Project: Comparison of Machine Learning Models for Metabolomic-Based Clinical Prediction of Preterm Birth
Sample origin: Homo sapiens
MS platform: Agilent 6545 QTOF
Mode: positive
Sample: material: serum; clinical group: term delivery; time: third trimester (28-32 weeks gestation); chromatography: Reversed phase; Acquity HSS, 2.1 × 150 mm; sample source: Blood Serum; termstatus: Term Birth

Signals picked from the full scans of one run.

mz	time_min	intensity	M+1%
447.272	8.09	8.6e3	19
61.007	8.09	6.7e3	-
407.203	8.11	2.7e4	14
255.156	8.14	5.7e3	11
299.182	8.19	7.7e3	12
297.167	8.21	3.7e3	14
263.161	8.21	9.3e3	12
563.376	8.23	1.1e4	23
240.121	8.23	4.2e3	11
220.134	8.25	2.1e5	9
174.128	8.25	6.4e4	8
409.162	8.26	4.1e4	16
391.209	8.29	3.2e4	15
325.198	8.30	4.0e4	10
158.962	8.31	4.2e3	-
172.170	8.33	2.5e4	8
204.091	8.38	6.8e3	21
263.161	8.38	5.8e3	14
391.210	8.39	6.1e5	21
759.429	8.39	3.5e4	28
386.253	8.39	2.2e4	16
369.226	8.39	1.8e4	14
351.216	8.39	1.5e4	15
407.182	8.39	4.3e3	18
277.179	8.40	9.3e3	15
149.024	8.42	2.1e4	6
177.055	8.42	8.0e3	9
223.097	8.42	5.1e3	13
245.079	8.42	1.6e5	8
299.182	8.43	4.2e3	14
505.334	8.49	3.9e3	-
461.308	8.51	4.4e3	21
209.154	8.53	5.5e3	12
176.143	8.54	5.8e3	10
222.149	8.55	1.2e5	8
437.193	8.60	1.1e4	17
417.281	8.60	4.1e3	17
333.167	8.62	5.1e3	14
277.177	8.68	1.4e4	11
311.183	8.69	2.5e5	12
289.201	8.69	7.3e3	14
221.151	8.70	4.2e3	-
383.240	8.72	1.1e5	13
621.417	8.79	7.7e3	-
391.209	8.81	1.9e5	16
412.321	8.85	1.9e5	24
387.192	8.85	1.0e4	16
409.175	8.86	1.1e5	12
194.118	8.86	4.6e3	11
607.401	8.94	3.5e3	-
425.214	8.96	1.2e4	15
437.194	8.99	2.9e5	24
415.211	8.99	2.1e4	17
432.237	8.99	1.5e4	18
453.167	9.00	8.8e3	20
460.269	9.00	6.6e3	24
468.308	9.02	1.0e4	18
563.375	9.03	4.1e3	26
270.148	9.07	1.5e4	12
236.165	9.08	6.3e4	10
519.349	9.14	5.3e3	21
517.172	9.20	4.2e4	15
475.323	9.21	5.3e3	22
467.261	9.22	1.7e4	17
437.193	9.23	5.9e3	-
227.201	9.27	4.1e3	13
249.183	9.28	1.3e5	9
335.183	9.30	9.1e4	12
679.459	9.32	4.2e3	32
516.305	9.35	5.2e3	18
494.323	9.35	1.8e4	17
266.639	9.35	3.9e3	26
253.141	9.39	2.4e4	9
437.193	9.39	8.4e3	21
274.180	9.42	4.4e3	14
439.229	9.43	3.8e3	21
161.096	9.43	5.9e3	13
198.601	9.43	5.0e3	-
276.196	9.44	1.8e5	14
219.115	9.44	7.4e3	23
366.164	9.44	3.6e3	24
665.443	9.45	4.4e3	30
359.218	9.51	1.0e4	17
346.133	9.52	5.9e3	14
368.115	9.52	6.2e3	16
520.339	9.54	2.5e4	20
542.321	9.54	7.6e3	22
279.646	9.55	4.5e3	24
621.417	9.55	5.1e3	-
544.338	9.58	4.3e3	31
461.289	9.61	3.9e3	46
525.302	9.63	1.2e4	26
359.218	9.64	7.3e3	18
453.245	9.64	8.4e3	17
478.292	9.64	6.9e3	20
577.391	9.66	5.4e3	24
502.292	9.67	4.1e3	21
255.193	9.70	4.2e3	12
542.322	9.72	2.5e5	25
279.647	9.72	2.2e4	25
